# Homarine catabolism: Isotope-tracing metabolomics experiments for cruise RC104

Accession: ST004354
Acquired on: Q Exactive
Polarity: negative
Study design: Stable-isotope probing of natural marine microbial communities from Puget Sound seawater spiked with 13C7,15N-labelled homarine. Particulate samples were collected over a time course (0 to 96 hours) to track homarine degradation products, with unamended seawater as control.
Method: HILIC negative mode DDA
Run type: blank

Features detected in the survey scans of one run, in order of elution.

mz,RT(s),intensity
134.864,251,1.3e4
61.016,252,5.8e4
154.946,252,1.5e4
159.029,252,1.4e4
101.034,252,1.2e4
76.987,253,2.5e4
169.928,253,2.0e4
200.002,253,1.6e4
123.019,253,1.5e4
156.056,253,1.4e4
61.998,255,2.9e4
152.045,256,1.5e4
355.187,256,1.4e4
94.028,256,1.3e4
133.051,260,6.6e4
131.035,260,6.2e4
171.067,260,5.7e4
211.278,260,4.6e4
61.036,260,4.3e4
175.062,260,3.1e4
149.046,260,2.6e4
189.077,260,2.1e4
212.026,260,1.5e4
212.362,260,1.5e4
211.786,260,1.4e4
71.012,262,1.6e4
185.012,262,1.2e4
265.157,262,1.2e4
155.001,264,5.3e4
213.011,265,3.3e4
103.998,267,1.7e4
178.840,267,1.4e4
61.014,268,1.8e4
294.179,268,1.4e4
198.954,268,1.3e4
143.914,268,1.2e4
136.050,269,7.4e4
134.035,269,7.3e4
121.051,269,7.1e4
130.040,269,6.5e4
148.051,269,6.1e4
118.040,269,6.0e4
124.050,269,5.6e4
157.051,269,5.5e4
147.067,269,5.2e4
163.062,269,4.6e4
96.055,269,4.1e4
186.078,269,3.8e4
90.008,269,2.8e4
108.019,269,2.8e4
144.056,269,2.7e4
172.062,269,2.4e4
161.082,269,2.2e4
116.024,269,2.2e4
110.043,269,2.1e4
92.032,269,2.0e4
162.078,269,1.9e4
165.077,269,1.9e4
200.093,269,1.4e4
98.035,269,1.3e4
95.060,269,1.2e4
123.055,270,8.2e4
133.051,270,7.7e4
65.013,270,7.1e4
150.066,270,5.5e4
68.013,270,5.1e4
159.067,270,4.8e4
110.035,270,4.8e4
134.071,270,3.5e4
108.055,270,3.3e4
146.071,270,3.0e4
66.008,270,2.6e4
173.082,270,2.5e4
135.066,270,2.2e4
135.055,270,1.7e4
146.035,270,1.6e4
127.050,270,1.5e4
112.984,270,1.4e4
94.028,270,1.2e4
87.007,272,7.1e4
172.957,272,3.7e4
207.087,272,1.6e4
212.017,273,4.4e4
113.034,273,1.7e4
95.984,274,1.7e4
61.036,274,1.7e4
117.091,274,1.2e4
109.076,274,1.2e4
139.006,276,2.5e4
182.930,276,1.6e4
221.154,277,5.1e4
72.992,277,3.3e4
188.092,277,1.5e4
147.019,279,1.3e4
61.020,279,1.2e4
100.003,280,1.5e4
212.362,280,1.2e4
115.039,281,4.8e4
116.958,281,2.7e4
118.040,282,5.5e4
212.131,282,4.1e4
212.123,282,2.0e4
107.037,282,1.8e4
180.839,282,1.6e4
174.078,282,1.4e4
108.995,284,1.8e4
120.019,284,1.1e4
61.115,286,7.3e4
163.062,286,4.5e4
108.019,286,2.2e4
66.008,286,2.0e4
116.024,286,1.7e4
160.051,286,1.5e4
161.082,286,1.4e4
114.934,286,1.2e4
120.055,288,7.8e4
133.051,288,6.3e4
130.040,288,5.3e4
171.067,288,4.6e4
158.955,288,2.0e4
172.062,288,1.7e4
198.078,288,1.5e4
337.330,288,1.2e4
225.089,288,1.2e4
74.023,289,1.6e4
95.013,289,1.2e4
216.077,289,1.2e4
61.017,290,4.4e4
139.003,290,1.5e4
63.961,290,1.2e4
74.992,292,5.3e4
61.003,292,1.3e4
135.055,292,1.3e4
96.976,293,7.9e4
76.990,293,1.2e4
105.044,294,8.3e4
141.000,294,7.4e4
162.077,294,1.6e4
98.035,294,1.4e4
123.019,294,1.4e4
113.034,294,1.3e4
156.056,294,1.2e4
100.003,294,1.2e4
133.040,294,1.2e4
94.003,294,1.2e4
131.035,296,4.5e4
61.026,296,1.7e4
89.013,296,1.3e4
95.984,296,1.3e4
61.017,297,7.9e4
178.840,297,1.6e4
61.002,297,1.3e4
61.020,298,1.3e4
176.842,299,2.3e4
134.864,299,1.4e4
160.953,299,1.4e4
135.035,299,1.2e4
162.066,301,2.7e4
215.082,301,1.6e4
132.019,302,1.7e4
160.051,302,1.1e4
178.842,303,2.3e4
103.998,303,1.2e4
126.904,304,4.3e4
107.933,304,1.6e4
211.279,306,5.3e4
112.984,306,1.7e4
152.045,306,1.3e4
127.050,306,1.2e4
84.027,306,1.2e4
143.070,306,1.2e4
236.124,309,1.8e4
119.024,309,1.3e4
184.062,309,1.2e4
145.051,310,8.1e4
61.017,310,4.4e4
212.123,310,1.7e4
93.000,310,1.7e4
134.046,310,1.2e4
61.017,311,6.0e4
129.018,311,5.2e4
273.917,311,1.8e4
61.005,311,1.3e4
171.102,311,1.3e4
212.018,314,3.5e4
78.966,314,1.3e4
157.122,315,4.7e4
74.992,316,5.5e4
62.984,316,4.2e4
62.113,316,1.3e4
156.056,316,1.2e4
243.899,318,4.8e4
228.069,318,2.0e4
245.894,318,1.8e4
61.009,318,1.4e4
63.991,319,8.2e4
107.024,319,5.3e4
248.893,319,3.1e4
107.037,319,1.7e4
124.983,319,1.5e4
